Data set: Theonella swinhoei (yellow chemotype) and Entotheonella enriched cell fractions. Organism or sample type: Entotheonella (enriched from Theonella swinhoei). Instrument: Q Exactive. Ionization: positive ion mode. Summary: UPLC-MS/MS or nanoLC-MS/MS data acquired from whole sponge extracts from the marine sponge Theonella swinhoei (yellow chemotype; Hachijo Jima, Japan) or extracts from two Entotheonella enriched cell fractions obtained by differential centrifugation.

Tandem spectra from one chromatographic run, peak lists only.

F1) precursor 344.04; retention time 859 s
98.985:100 174.992:40 89.060:11 176.989:8 133.086:8 251.000:5

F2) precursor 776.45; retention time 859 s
730.331:100 211.148:91 255.138:68 731.334:51 283.170:40 169.101:36 237.127:34 321.020:29 327.159:23 221.133:22

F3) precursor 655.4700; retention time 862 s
227.201:100 211.148:42 169.101:26 228.204:16 221.133:10 212.152:10 255.138:9 241.143:8 173.060:7 237.128:7

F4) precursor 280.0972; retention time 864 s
149.023:100 179.000:96 118.943:42 160.990:40 136.953:40 57.071:16 150.027:10 180.003:7 90.948:6 177.005:4

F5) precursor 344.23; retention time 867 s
98.985:100 174.992:38 89.060:11 133.086:9 176.989:8 251.000:5

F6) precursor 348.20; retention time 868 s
113.060:100 98.985:80 174.992:17 176.989:15 114.063:7 185.063:4 252.997:3

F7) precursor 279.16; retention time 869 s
149.023:100 179.000:94 160.990:41 109.032:17 118.943:16 81.001:15 136.953:11 150.027:10 180.003:6 177.005:4

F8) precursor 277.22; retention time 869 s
149.023:100 109.032:22 81.001:19 177.005:8 249.188:5 193.125:4 151.078:4 123.048:4 158.994:3

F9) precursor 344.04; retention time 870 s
98.985:100 174.992:40 89.060:12 133.086:9 176.989:8 251.000:5 252.997:3

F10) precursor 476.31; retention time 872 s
133.086:100 113.060:83 177.112:20 105.034:18 299.062:12 225.043:12 239.095:11 197.117:11 167.056:10 173.060:9

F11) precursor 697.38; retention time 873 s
227.201:100 241.143:68 197.117:53 211.148:28 179.107:28 239.126:20 151.112:18 169.102:16 173.060:16 242.147:11

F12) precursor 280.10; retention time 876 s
179.000:100 149.023:82 160.990:40 118.943:16 136.953:15 150.027:9 180.003:7 177.005:4 197.011:4

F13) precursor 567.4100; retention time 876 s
227.201:100 133.086:35 228.204:17 534.268:11 173.060:9 285.112:9 177.113:8 197.117:6 167.070:6 241.144:5

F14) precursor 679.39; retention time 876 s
241.143:100 239.128:70 197.117:43 179.107:35 677.447:31 173.060:27 151.112:23 240.131:14 177.091:14 242.147:14

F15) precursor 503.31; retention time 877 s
113.060:100 133.086:40 105.034:14 197.117:9 125.000:9 173.060:8 241.143:7 177.112:7 114.063:7 179.107:7

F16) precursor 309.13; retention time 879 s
149.023:100 309.131:16 177.055:15 150.027:11 71.086:6 98.985:6

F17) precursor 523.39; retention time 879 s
113.060:100 227.200:96 133.086:46 301.059:26 299.062:21 285.112:18 300.062:14 228.204:14 425.828:13 167.055:11

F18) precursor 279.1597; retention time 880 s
149.023:100 179.000:92 160.990:40 118.943:39 136.953:33 57.071:19 109.032:17 81.001:17 150.027:10 180.003:6

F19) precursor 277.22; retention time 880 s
149.023:100 109.032:22 81.001:18 177.005:7 249.188:5 123.048:4 151.078:4 158.994:4 193.126:4

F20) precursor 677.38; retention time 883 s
113.060:100 239.128:25 133.086:19 241.143:17 197.117:10 105.034:9 179.107:8 195.102:6 114.063:6 151.112:5

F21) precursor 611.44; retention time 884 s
227.201:100 355.070:51 285.010:42 299.062:28 133.086:24 239.096:23 356.070:19 228.204:18 285.112:15 357.068:13

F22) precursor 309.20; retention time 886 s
149.023:100 177.055:15 150.027:12 309.203:9 98.985:6 71.086:6

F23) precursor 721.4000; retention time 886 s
239.128:100 241.144:32 240.131:16 195.102:15 177.091:14 197.117:13 149.096:12 179.107:10 193.122:7 151.112:6

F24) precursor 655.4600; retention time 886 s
227.201:100 228.204:17 241.143:10 239.128:8 285.112:7 197.117:7 173.060:6 239.106:5 242.147:4 177.113:3

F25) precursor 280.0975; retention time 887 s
179.000:100 149.023:99 118.943:47 160.989:45 136.953:43 57.071:16 150.027:9 180.003:7 90.948:6 219.048:4

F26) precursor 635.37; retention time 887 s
241.143:100 239.128:82 197.117:53 133.086:48 179.107:35 633.418:28 151.112:25 173.060:23 177.091:18 240.131:18

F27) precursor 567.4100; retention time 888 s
227.201:100 133.086:34 534.268:20 228.204:17 173.060:9 177.113:8 197.117:8 380.168:7 285.112:7 241.143:6

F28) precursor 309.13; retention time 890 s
149.023:100 309.131:69 177.055:15 150.027:11 98.985:7 71.086:6

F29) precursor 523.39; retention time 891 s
227.201:100 113.060:54 133.086:23 301.059:19 228.204:17 299.061:16 300.062:10 425.827:8 167.055:8 346.974:6

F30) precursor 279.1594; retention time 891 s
149.023:100 179.000:66 118.943:30 160.990:28 136.953:24 57.071:19 81.001:17 109.032:16 150.027:10 180.003:4
